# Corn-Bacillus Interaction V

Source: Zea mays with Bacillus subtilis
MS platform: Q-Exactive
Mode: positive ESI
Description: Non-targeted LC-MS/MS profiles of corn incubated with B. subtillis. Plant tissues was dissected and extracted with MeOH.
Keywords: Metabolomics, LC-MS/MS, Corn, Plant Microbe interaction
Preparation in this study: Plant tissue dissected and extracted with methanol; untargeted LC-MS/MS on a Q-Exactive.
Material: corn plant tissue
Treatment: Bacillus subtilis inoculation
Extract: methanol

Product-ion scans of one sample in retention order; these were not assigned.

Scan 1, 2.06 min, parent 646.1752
mz 287.055 intens 100
mz 288.058 intens 20
mz 110.060 intens 15
mz 128.071 intens 4
mz 413.087 intens 3

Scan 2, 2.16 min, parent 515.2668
mz 515.263 intens 100
mz 136.039 intens 15
mz 165.042 intens 12
mz 266.982 intens 11
mz 224.972 intens 9
mz 209.985 intens 7
mz 195.969 intens 6
mz 240.966 intens 6
mz 272.992 intens 5
mz 213.979 intens 4
mz 256.998 intens 4
mz 282.977 intens 3
mz 166.050 intens 3
mz 249.980 intens 3
mz 150.018 intens 3
mz 473.252 intens 3
mz 238.988 intens 3
mz 265.974 intens 3
mz 181.990 intens 3
mz 494.026 intens 2
mz 255.990 intens 2
mz 212.004 intens 2
mz 237.980 intens 2
mz 253.975 intens 2
mz 239.999 intens 2
mz 254.982 intens 2
mz 242.982 intens 2
mz 235.964 intens 2
mz 402.016 intens 2
mz 225.983 intens 2
mz 300.987 intens 2
mz 356.009 intens 2
mz 283.988 intens 1
mz 226.991 intens 1
mz 476.024 intens 1
mz 225.959 intens 1

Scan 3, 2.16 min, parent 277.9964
mz 84.960 intens 100
mz 102.970 intens 24
mz 120.981 intens 11
mz 86.097 intens 11
mz 248.053 intens 6
mz 277.996 intens 5
mz 228.018 intens 3
mz 220.058 intens 3
mz 192.063 intens 3

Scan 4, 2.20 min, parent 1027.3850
mz 287.054 intens 100
mz 493.281 intens 55
mz 535.108 intens 21
mz 494.284 intens 20
mz 288.058 intens 16
mz 265.085 intens 7
mz 536.112 intens 6
mz 155.118 intens 4

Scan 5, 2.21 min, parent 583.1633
mz 137.023 intens 100
mz 377.087 intens 61
mz 359.076 intens 36
mz 179.034 intens 32
mz 287.055 intens 31
mz 395.098 intens 30
mz 285.044 intens 26
mz 315.054 intens 24
mz 329.066 intens 23
mz 515.261 intens 21
mz 511.124 intens 20
mz 249.039 intens 16
mz 231.032 intens 15
mz 378.098 intens 15
mz 333.065 intens 14
mz 261.043 intens 14
mz 493.121 intens 14
mz 271.064 intens 14
mz 309.065 intens 14
mz 341.071 intens 13
mz 275.059 intens 13
mz 291.054 intens 12
mz 219.033 intens 11
mz 315.090 intens 11
mz 529.141 intens 10
mz 273.044 intens 10
mz 463.112 intens 10
mz 512.137 intens 10
mz 205.052 intens 10
mz 347.083 intens 10
mz 293.068 intens 9
mz 243.068 intens 9
mz 111.045 intens 9
mz 360.087 intens 9
mz 247.063 intens 8
mz 135.045 intens 8

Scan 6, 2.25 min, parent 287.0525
mz 287.055 intens 100
mz 177.018 intens 18
mz 137.023 intens 4
mz 148.041 intens 2
mz 163.041 intens 1
mz 121.029 intens 1
mz 116.072 intens 1
mz 153.020 intens 1
mz 231.067 intens 1
mz 85.029 intens 1
mz 130.087 intens 1
mz 178.023 intens 1
mz 271.062 intens 1
mz 135.045 intens 1
mz 237.912 intens 1
mz 98.976 intens 1
mz 158.999 intens 1
mz 166.051 intens 1

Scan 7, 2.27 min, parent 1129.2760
mz 287.055 intens 100
mz 535.107 intens 18
mz 288.058 intens 14
mz 536.112 intens 5

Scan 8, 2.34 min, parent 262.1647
mz 84.960 intens 100
mz 102.970 intens 20
mz 186.149 intens 17
mz 120.981 intens 10
mz 166.050 intens 6
mz 168.141 intens 6
mz 235.075 intens 5
mz 85.029 intens 4
mz 209.988 intens 4
mz 230.066 intens 3
mz 123.093 intens 3

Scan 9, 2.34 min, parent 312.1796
mz 268.013 intens 100
mz 221.117 intens 78
mz 286.023 intens 48
mz 179.070 intens 29
mz 240.018 intens 21
mz 258.028 intens 18
mz 222.121 intens 13
mz 250.002 intens 12
mz 201.091 intens 9
mz 219.102 intens 9
mz 203.107 intens 7
mz 194.013 intens 4
mz 291.028 intens 4
mz 173.097 intens 4
mz 212.023 intens 4
mz 180.074 intens 4
mz 151.039 intens 3

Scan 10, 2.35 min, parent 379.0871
mz 169.047 intens 100
mz 97.026 intens 59
mz 141.052 intens 56
mz 95.010 intens 53
mz 113.021 intens 52
mz 96.018 intens 48
mz 157.047 intens 48
mz 125.021 intens 38
mz 127.037 intens 34
mz 83.010 intens 20
mz 128.045 intens 20
mz 379.087 intens 18
mz 114.029 intens 14
mz 139.037 intens 13
mz 186.050 intens 11
mz 216.027 intens 10
mz 111.042 intens 10
mz 158.055 intens 10
mz 156.039 intens 9
mz 107.010 intens 9
mz 170.051 intens 8
mz 155.031 intens 8
mz 151.037 intens 7
mz 185.042 intens 7
mz 110.034 intens 7
mz 79.016 intens 7
mz 218.042 intens 6
mz 112.013 intens 6
mz 168.040 intens 6
mz 84.018 intens 5
mz 142.056 intens 5
mz 200.031 intens 5
mz 111.005 intens 4
mz 123.042 intens 4
mz 98.034 intens 4
mz 203.053 intens 4

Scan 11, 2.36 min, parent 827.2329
mz 409.098 intens 100
mz 379.087 intens 39
mz 185.042 intens 33
mz 231.047 intens 31
mz 410.103 intens 31
mz 246.037 intens 29
mz 169.047 intens 28
mz 440.116 intens 27
mz 157.047 intens 18
mz 113.021 intens 16
mz 186.050 intens 15
mz 96.018 intens 15
mz 128.044 intens 15
mz 141.052 intens 15
mz 230.042 intens 14
mz 95.010 intens 14
mz 97.026 intens 14
mz 125.021 intens 12
mz 127.037 intens 12
mz 380.092 intens 10
mz 158.055 intens 9
mz 260.053 intens 8
mz 266.982 intens 8
mz 114.029 intens 7
mz 156.039 intens 6
mz 277.055 intens 6
mz 441.119 intens 5
mz 218.042 intens 5
mz 168.039 intens 5
mz 411.106 intens 5
mz 247.041 intens 4
mz 83.010 intens 4
mz 139.036 intens 4
mz 203.053 intens 4
mz 224.972 intens 4
mz 166.050 intens 3

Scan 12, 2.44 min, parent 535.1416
mz 287.055 intens 100
mz 288.058 intens 21
mz 379.081 intens 10
mz 481.113 intens 9
mz 391.081 intens 7
mz 433.093 intens 6
mz 499.124 intens 6
mz 469.113 intens 6
mz 409.092 intens 5
mz 349.070 intens 5
mz 397.092 intens 4
mz 451.102 intens 4
mz 325.071 intens 4
mz 337.071 intens 4
mz 295.059 intens 3
mz 445.103 intens 3
mz 427.103 intens 3

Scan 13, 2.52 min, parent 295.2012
mz 295.201 intens 100
mz 277.191 intens 17
mz 274.030 intens 5
mz 260.168 intens 3
mz 278.196 intens 3
mz 232.169 intens 3
mz 272.034 intens 2
mz 246.035 intens 2
mz 259.180 intens 2
mz 148.076 intens 1
mz 162.092 intens 1
mz 103.076 intens 1
mz 226.033 intens 1
mz 232.932 intens 1
mz 263.035 intens 1
mz 193.063 intens 1
mz 277.163 intens 1
mz 208.137 intens 1
mz 242.157 intens 1
mz 149.109 intens 1
mz 138.057 intens 1
mz 166.052 intens 1
mz 88.954 intens 1
mz 176.110 intens 1
mz 97.030 intens 1
mz 152.097 intens 1
mz 200.033 intens 1
mz 265.086 intens 1
mz 226.147 intens 1
mz 250.941 intens 1
mz 233.177 intens 1
mz 230.043 intens 1
mz 133.066 intens 1

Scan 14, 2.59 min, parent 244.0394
mz 198.007 intens 100
mz 179.997 intens 21
mz 216.018 intens 16
mz 199.011 intens 8
mz 169.087 intens 4
mz 221.026 intens 3
mz 86.097 intens 3

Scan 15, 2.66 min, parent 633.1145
mz 441.049 intens 100
mz 411.038 intens 55
mz 399.039 intens 41
mz 381.028 intens 38
mz 471.060 intens 31
mz 452.135 intens 27
mz 387.039 intens 26
mz 442.053 intens 25
mz 341.066 intens 24
mz 429.050 intens 23
mz 423.039 intens 21
mz 459.061 intens 18
mz 301.070 intens 17
mz 453.059 intens 16
mz 287.055 intens 15
mz 393.027 intens 14
mz 413.054 intens 14
mz 527.086 intens 14
mz 313.069 intens 13
mz 395.045 intens 12
mz 382.039 intens 11
mz 412.051 intens 11
mz 497.085 intens 11
mz 379.089 intens 11
mz 357.034 intens 10
mz 515.096 intens 9
mz 401.062 intens 9
mz 472.073 intens 8
mz 400.048 intens 8
mz 598.171 intens 8
mz 470.155 intens 8
mz 85.029 intens 8
mz 405.055 intens 8
mz 417.058 intens 7
mz 295.065 intens 7
mz 325.076 intens 7

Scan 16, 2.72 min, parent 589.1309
mz 213.037 intens 100
mz 378.080 intens 60
mz 327.050 intens 43
mz 299.055 intens 40
mz 231.047 intens 37
mz 424.086 intens 32
mz 259.042 intens 30
mz 396.090 intens 28
mz 85.029 intens 21
mz 169.049 intens 17
mz 140.070 intens 17
mz 287.060 intens 16
mz 160.039 intens 12
mz 427.068 intens 10
mz 379.089 intens 7
mz 161.022 intens 6
mz 425.093 intens 6
mz 141.054 intens 6
mz 343.084 intens 5
mz 188.033 intens 5
mz 313.072 intens 5
mz 214.043 intens 5
mz 397.097 intens 5
mz 445.124 intens 5
mz 166.052 intens 4
mz 185.044 intens 4
mz 216.030 intens 4
mz 323.069 intens 4
mz 311.061 intens 4
mz 270.041 intens 3

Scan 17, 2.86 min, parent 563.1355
mz 405.097 intens 100
mz 337.070 intens 93
mz 509.145 intens 88
mz 379.081 intens 79
mz 423.108 intens 74
mz 447.107 intens 64
mz 527.156 intens 59
mz 465.118 intens 57
mz 483.129 intens 48
mz 441.118 intens 45
mz 381.097 intens 44
mz 363.087 intens 43
mz 387.087 intens 43
mz 349.071 intens 42
mz 375.086 intens 40
mz 325.070 intens 39
mz 473.123 intens 37
mz 313.070 intens 37
mz 406.101 intens 36
mz 307.060 intens 36
mz 510.149 intens 33
mz 491.135 intens 33
mz 295.060 intens 29
mz 351.086 intens 26
mz 393.097 intens 26
mz 424.112 intens 25
mz 429.096 intens 24
mz 528.159 intens 24
mz 448.111 intens 23
mz 321.076 intens 22
mz 466.122 intens 22
mz 380.085 intens 21
mz 338.074 intens 21
mz 417.120 intens 19
mz 403.080 intens 19
mz 545.167 intens 17

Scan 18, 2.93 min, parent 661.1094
mz 403.034 intens 100
mz 387.039 intens 64
mz 431.029 intens 57
mz 487.055 intens 56
mz 413.018 intens 54
mz 385.024 intens 53
mz 283.060 intens 49
mz 369.029 intens 44
mz 471.061 intens 37
mz 311.055 intens 36
mz 480.130 intens 36
mz 389.017 intens 27
mz 415.034 intens 27
mz 397.022 intens 24
mz 395.007 intens 21
mz 516.151 intens 18
mz 488.060 intens 18
mz 469.044 intens 17
mz 414.021 intens 17
mz 373.024 intens 16
mz 404.036 intens 15
mz 421.047 intens 14
mz 386.026 intens 14
mz 329.071 intens 13
mz 401.025 intens 12
mz 323.060 intens 12
mz 85.030 intens 11
mz 453.056 intens 11
mz 633.131 intens 11
mz 379.019 intens 10
mz 432.040 intens 10
mz 367.020 intens 10
mz 313.077 intens 10
mz 325.078 intens 9
mz 407.037 intens 9
mz 327.055 intens 8

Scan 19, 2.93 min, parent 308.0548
mz 163.039 intens 100
mz 292.227 intens 68
mz 147.044 intens 45
mz 85.029 intens 36
mz 81.070 intens 36
mz 84.961 intens 23
mz 123.118 intens 22
mz 95.087 intens 22
mz 238.184 intens 20
mz 151.114 intens 19
mz 164.045 intens 18
mz 240.199 intens 16
mz 135.045 intens 15
mz 93.071 intens 14
mz 235.028 intens 13
mz 98.976 intens 10
mz 145.030 intens 9
mz 161.014 intens 8
mz 79.055 intens 8
mz 85.025 intens 7
mz 268.015 intens 7
mz 105.071 intens 7
mz 133.102 intens 6
mz 240.022 intens 6
mz 107.087 intens 6
mz 91.055 intens 6
mz 116.987 intens 6
mz 129.056 intens 6
mz 127.041 intens 5
mz 283.064 intens 5
mz 149.013 intens 5
mz 158.998 intens 5
mz 236.037 intens 5
mz 134.998 intens 5
mz 177.009 intens 5
mz 212.025 intens 5

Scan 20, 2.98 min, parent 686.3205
mz 265.086 intens 100
mz 503.266 intens 46
mz 548.286 intens 35
mz 153.102 intens 28
mz 84.082 intens 24
mz 504.279 intens 23
mz 403.041 intens 22
mz 521.286 intens 21
mz 266.094 intens 21
mz 119.051 intens 21
mz 155.120 intens 20
mz 448.231 intens 20
mz 120.058 intens 20
mz 686.327 intens 18
mz 549.297 intens 17
mz 419.200 intens 13
mz 184.146 intens 9
mz 501.079 intens 9
mz 493.292 intens 8
mz 449.234 intens 8
mz 417.054 intens 7
mz 385.031 intens 7
mz 86.097 intens 6
mz 522.281 intens 6
mz 401.025 intens 6
mz 505.274 intens 5
mz 487.746 intens 5
mz 198.163 intens 5
mz 462.245 intens 5
mz 445.055 intens 5
mz 98.097 intens 5
mz 243.229 intens 5
mz 368.782 intens 5
mz 157.136 intens 5
mz 306.802 intens 4
mz 219.083 intens 4

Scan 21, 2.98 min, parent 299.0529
mz 283.082 intens 100
mz 299.054 intens 78
mz 180.041 intens 16
mz 152.046 intens 15
mz 268.059 intens 10
mz 165.018 intens 8
mz 183.029 intens 8
mz 283.053 intens 5
mz 250.147 intens 4
mz 268.158 intens 4
mz 122.061 intens 4
mz 282.174 intens 3
mz 241.102 intens 3
mz 281.139 intens 3

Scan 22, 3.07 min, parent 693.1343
mz 417.050 intens 100
mz 403.034 intens 63
mz 399.039 intens 50
mz 415.035 intens 41
mz 483.060 intens 27
mz 501.070 intens 24
mz 418.055 intens 22
mz 385.024 intens 22
mz 404.045 intens 17
mz 427.042 intens 15
mz 401.024 intens 15
mz 445.054 intens 13
mz 435.067 intens 12
mz 469.052 intens 12
mz 433.047 intens 12
mz 421.050 intens 8
mz 381.031 intens 7
mz 313.074 intens 7
mz 400.046 intens 7
mz 299.058 intens 7
mz 397.032 intens 6
mz 416.045 intens 6
mz 389.022 intens 6
mz 543.086 intens 5
mz 387.044 intens 5
mz 386.032 intens 5
mz 473.081 intens 5
mz 455.074 intens 5
mz 453.056 intens 5
mz 405.050 intens 5
mz 339.054 intens 4
mz 519.086 intens 4
mz 409.032 intens 4
mz 411.046 intens 4
mz 85.029 intens 4
mz 287.059 intens 4

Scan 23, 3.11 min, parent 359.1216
mz 221.090 intens 100
mz 146.058 intens 25
mz 178.084 intens 17
mz 222.093 intens 11
mz 196.095 intens 9
mz 156.102 intens 7
mz 221.070 intens 5
mz 311.146 intens 5
mz 211.115 intens 4

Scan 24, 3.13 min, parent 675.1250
mz 417.050 intens 100
mz 445.045 intens 69
mz 427.034 intens 65
mz 501.070 intens 58
mz 399.039 intens 56
mz 403.033 intens 40
mz 409.023 intens 28
mz 502.074 intens 21
mz 483.062 intens 21
mz 418.054 intens 18
mz 428.040 intens 18
mz 435.059 intens 18
mz 446.055 intens 13
mz 421.052 intens 13
mz 400.049 intens 13
mz 429.057 intens 12
mz 381.036 intens 10
mz 647.142 intens 10
mz 404.042 intens 9
mz 389.061 intens 5
mz 415.042 intens 5
mz 411.044 intens 5
mz 519.088 intens 4
mz 410.034 intens 4
mz 397.029 intens 4
mz 465.056 intens 4
mz 402.032 intens 3
mz 648.141 intens 3
mz 484.071 intens 3
mz 447.060 intens 3

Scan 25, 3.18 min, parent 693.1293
mz 403.034 intens 100
mz 385.023 intens 52
mz 401.018 intens 35
mz 469.044 intens 21
mz 404.038 intens 20
mz 421.044 intens 15
mz 419.029 intens 12
mz 487.055 intens 12
mz 386.026 intens 11
mz 313.070 intens 9
mz 367.018 intens 9
mz 441.050 intens 8
mz 174.076 intens 8
mz 402.021 intens 7
mz 389.025 intens 6
mz 510.150 intens 6
mz 355.086 intens 6
mz 375.046 intens 5
mz 314.079 intens 5
mz 343.088 intens 5
mz 459.068 intens 5
mz 373.030 intens 4
mz 546.170 intens 4
mz 470.059 intens 4
mz 405.046 intens 4
mz 353.072 intens 4
mz 431.034 intens 4
mz 529.075 intens 3

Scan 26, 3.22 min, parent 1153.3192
mz 299.055 intens 100
mz 395.077 intens 92
mz 413.088 intens 45
mz 323.055 intens 37
mz 367.083 intens 29
mz 327.056 intens 24
mz 315.055 intens 24
mz 329.070 intens 21
mz 396.087 intens 21
mz 339.093 intens 19
mz 300.062 intens 16
mz 339.054 intens 13
mz 349.075 intens 9
mz 414.096 intens 8
mz 325.074 intens 8
mz 807.169 intens 8
mz 311.059 intens 7
mz 377.074 intens 7
mz 499.136 intens 7
mz 808.177 intens 7
mz 287.058 intens 6
mz 324.062 intens 5
mz 825.170 intens 5
mz 861.982 intens 5
mz 341.073 intens 5
mz 120.940 intens 4
mz 214.075 intens 4
mz 282.152 intens 4
mz 265.176 intens 4

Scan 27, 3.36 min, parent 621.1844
mz 343.081 intens 100
mz 443.097 intens 46
mz 287.054 intens 44
mz 313.070 intens 35
mz 425.087 intens 26
mz 344.084 intens 22
mz 353.065 intens 20
mz 475.123 intens 19
mz 329.065 intens 17
mz 325.070 intens 15
mz 415.103 intens 15
mz 399.071 intens 13
mz 85.028 intens 12
mz 444.102 intens 11
mz 341.072 intens 10
mz 288.058 intens 9
mz 327.086 intens 9
mz 397.090 intens 8
mz 476.127 intens 8
mz 355.082 intens 8
mz 314.074 intens 8
mz 383.076 intens 8
mz 457.112 intens 7
mz 357.097 intens 7
mz 426.090 intens 6
mz 351.094 intens 5
mz 409.091 intens 5
mz 427.102 intens 5
mz 379.088 intens 4
mz 328.062 intens 4
mz 354.076 intens 4
mz 439.111 intens 4
mz 326.080 intens 3
mz 337.076 intens 3
mz 353.102 intens 3
mz 343.023 intens 3

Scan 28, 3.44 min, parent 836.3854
mz 527.278 intens 100
mz 528.283 intens 30
mz 458.209 intens 21
mz 674.330 intens 19
mz 356.190 intens 19
mz 168.084 intens 14
mz 675.348 intens 13
mz 424.261 intens 12
mz 275.205 intens 12
mz 509.277 intens 11
mz 270.107 intens 10
mz 656.329 intens 9
mz 599.313 intens 9
mz 95.086 intens 9
mz 638.323 intens 8
mz 264.145 intens 8
mz 529.290 intens 8
mz 581.299 intens 7
mz 459.214 intens 6
mz 355.185 intens 5
mz 81.071 intens 5
mz 231.046 intens 5
mz 338.180 intens 4
mz 357.195 intens 4
mz 576.513 intens 4
mz 93.071 intens 4
mz 129.067 intens 4
mz 349.244 intens 3
mz 233.062 intens 3
mz 271.112 intens 3

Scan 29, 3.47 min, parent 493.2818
mz 493.281 intens 100
mz 265.086 intens 39
mz 155.120 intens 29
mz 251.070 intens 15
mz 119.050 intens 11
mz 266.093 intens 11
mz 98.097 intens 10
mz 100.077 intens 10
mz 229.206 intens 10
mz 120.058 intens 9
mz 112.113 intens 8
mz 322.149 intens 7
mz 464.264 intens 7
mz 450.246 intens 7
mz 214.195 intens 7
mz 85.029 intens 7
mz 84.082 intens 6
mz 212.178 intens 6
mz 129.139 intens 5
mz 169.135 intens 3
mz 465.268 intens 3
mz 476.267 intens 3
mz 299.058 intens 3
mz 419.201 intens 2
mz 312.806 intens 2
mz 323.153 intens 2
mz 204.104 intens 2
mz 463.222 intens 2
mz 113.072 intens 2
mz 334.322 intens 2
mz 147.045 intens 2
mz 117.158 intens 2
mz 89.060 intens 2

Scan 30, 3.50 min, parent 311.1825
mz 311.182 intens 100
mz 248.900 intens 19
mz 266.911 intens 14
mz 209.115 intens 13
mz 281.138 intens 11
mz 295.157 intens 7
mz 220.908 intens 7
mz 288.932 intens 6
mz 192.913 intens 5
mz 189.116 intens 3
mz 238.919 intens 3
mz 210.923 intens 3
mz 84.961 intens 3
mz 148.088 intens 2
mz 184.075 intens 2
mz 251.043 intens 2
mz 83.087 intens 2
mz 174.901 intens 2
mz 107.086 intens 2
mz 81.071 intens 2
mz 119.086 intens 1
mz 124.088 intens 1
mz 181.086 intens 1
mz 107.061 intens 1
mz 88.045 intens 1

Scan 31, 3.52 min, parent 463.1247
mz 395.076 intens 100
mz 313.070 intens 41
mz 396.079 intens 25
mz 323.055 intens 18
mz 413.086 intens 13
mz 303.049 intens 9
mz 339.056 intens 9
mz 314.079 intens 8
mz 324.064 intens 5
mz 137.062 intens 5
mz 395.029 intens 4
mz 351.055 intens 3
mz 395.004 intens 3
mz 397.088 intens 3
mz 325.075 intens 3
mz 299.059 intens 3
mz 367.086 intens 3

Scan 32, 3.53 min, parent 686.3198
mz 265.085 intens 100
mz 521.278 intens 81
mz 155.120 intens 60
mz 493.280 intens 49
mz 522.286 intens 38
mz 503.273 intens 36
mz 257.201 intens 35
mz 287.058 intens 34
mz 119.051 intens 32
mz 239.191 intens 28
mz 494.291 intens 23
mz 266.093 intens 13
mz 525.220 intens 12
mz 120.058 intens 11
mz 229.204 intens 11
mz 98.097 intens 11
mz 112.113 intens 9
mz 348.124 intens 8
mz 504.271 intens 8
mz 462.248 intens 7
mz 328.656 intens 7
mz 241.197 intens 7
mz 110.097 intens 7
mz 322.152 intens 7
mz 84.082 intens 6
mz 218.217 intens 6
mz 482.381 intens 6
mz 137.823 intens 6
mz 300.071 intens 6
mz 237.985 intens 6
mz 158.910 intens 5
mz 249.075 intens 5
mz 100.077 intens 5
mz 107.869 intens 5

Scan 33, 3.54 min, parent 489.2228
mz 489.222 intens 100
mz 429.199 intens 33
mz 397.175 intens 28
mz 430.206 intens 13
mz 398.184 intens 9
mz 341.186 intens 9
mz 194.048 intens 6
mz 140.069 intens 5
mz 117.998 intens 4
mz 399.186 intens 4
mz 272.926 intens 4
mz 130.034 intens 4
mz 89.061 intens 4

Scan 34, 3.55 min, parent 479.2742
mz 155.043 intens 100
mz 479.273 intens 91
mz 347.219 intens 34
mz 110.071 intens 15
mz 348.223 intens 13
mz 138.016 intens 11
mz 277.179 intens 11
mz 137.061 intens 8
mz 351.223 intens 8
mz 156.046 intens 5

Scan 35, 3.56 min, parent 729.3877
mz 729.385 intens 100
mz 435.198 intens 5
mz 84.082 intens 4
mz 569.302 intens 4
mz 281.086 intens 4
mz 397.092 intens 3
mz 205.164 intens 3
mz 614.552 intens 3
mz 287.060 intens 3
mz 95.086 intens 3
mz 94.905 intens 3
mz 94.911 intens 3
mz 76.008 intens 3

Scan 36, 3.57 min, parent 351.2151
mz 351.214 intens 100
mz 230.140 intens 10
mz 90.977 intens 7
mz 287.060 intens 2
mz 168.104 intens 2
mz 81.071 intens 2
mz 333.209 intens 2
mz 91.055 intens 2
mz 202.110 intens 1
mz 101.061 intens 1
mz 102.092 intens 1
mz 233.194 intens 1
mz 109.102 intens 1
mz 123.118 intens 1
mz 147.173 intens 1
mz 268.116 intens 1
mz 319.219 intens 1
mz 84.082 intens 1

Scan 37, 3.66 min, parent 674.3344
mz 527.279 intens 100
mz 528.281 intens 33
mz 356.189 intens 24
mz 458.208 intens 20
mz 168.087 intens 14
mz 270.107 intens 12
mz 509.279 intens 12
mz 231.047 intens 11
mz 81.071 intens 11
mz 424.257 intens 11
mz 264.145 intens 11
mz 147.118 intens 10
mz 459.218 intens 10
mz 275.204 intens 6
mz 338.182 intens 6
mz 529.284 intens 5
mz 339.181 intens 5
mz 355.188 intens 5
mz 599.311 intens 5
mz 233.062 intens 4
mz 357.200 intens 4
mz 131.086 intens 4
mz 109.066 intens 4
mz 425.259 intens 4
mz 85.029 intens 4
mz 95.087 intens 4
mz 581.296 intens 4
mz 114.038 intens 4
mz 510.275 intens 4
mz 129.067 intens 3
mz 582.301 intens 3
mz 133.102 intens 3
mz 173.135 intens 3
mz 600.313 intens 3
mz 119.086 intens 3
mz 130.051 intens 3

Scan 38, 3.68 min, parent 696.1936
mz 329.065 intens 100
mz 514.113 intens 45
mz 218.081 intens 31
mz 330.068 intens 22
mz 515.119 intens 15
mz 299.055 intens 13
mz 204.069 intens 13
mz 287.060 intens 10
mz 599.515 intens 9
mz 532.131 intens 7
mz 85.029 intens 6
mz 81.071 intens 5
mz 95.086 intens 5
mz 219.087 intens 3

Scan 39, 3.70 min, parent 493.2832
mz 493.281 intens 100
mz 265.086 intens 37
mz 184.170 intens 35
mz 155.120 intens 21
mz 251.070 intens 17
mz 229.206 intens 11
mz 464.264 intens 10
mz 98.097 intens 8
mz 84.082 intens 8
mz 112.113 intens 8
mz 119.051 intens 8
mz 120.058 intens 4
mz 266.091 intens 4
mz 100.077 intens 4
mz 476.259 intens 4
mz 129.140 intens 3
mz 214.194 intens 3
mz 299.060 intens 3
mz 322.150 intens 3
mz 145.029 intens 2
mz 91.055 intens 2
mz 288.924 intens 2
mz 147.045 intens 2
mz 85.029 intens 2
mz 229.185 intens 2
mz 90.977 intens 2
mz 98.092 intens 2
mz 83.050 intens 2
mz 76.001 intens 1

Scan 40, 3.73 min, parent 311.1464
mz 248.900 intens 100
mz 224.201 intens 86
mz 266.915 intens 83
mz 192.914 intens 64
mz 84.961 intens 59
mz 148.089 intens 44
mz 220.908 intens 43
mz 210.923 intens 28
mz 149.062 intens 25
mz 189.116 intens 22
mz 288.931 intens 21
mz 81.071 intens 21
mz 251.084 intens 20
mz 238.920 intens 20
mz 223.133 intens 20
mz 204.936 intens 18
mz 109.102 intens 18
mz 124.088 intens 18
mz 279.125 intens 17
mz 295.074 intens 17
mz 295.278 intens 17
mz 177.090 intens 15
mz 107.061 intens 15
mz 107.087 intens 14
mz 93.071 intens 13
mz 225.046 intens 13
mz 133.102 intens 13
mz 83.086 intens 12
mz 142.049 intens 12
mz 165.090 intens 12
mz 130.030 intens 10
mz 305.885 intens 10
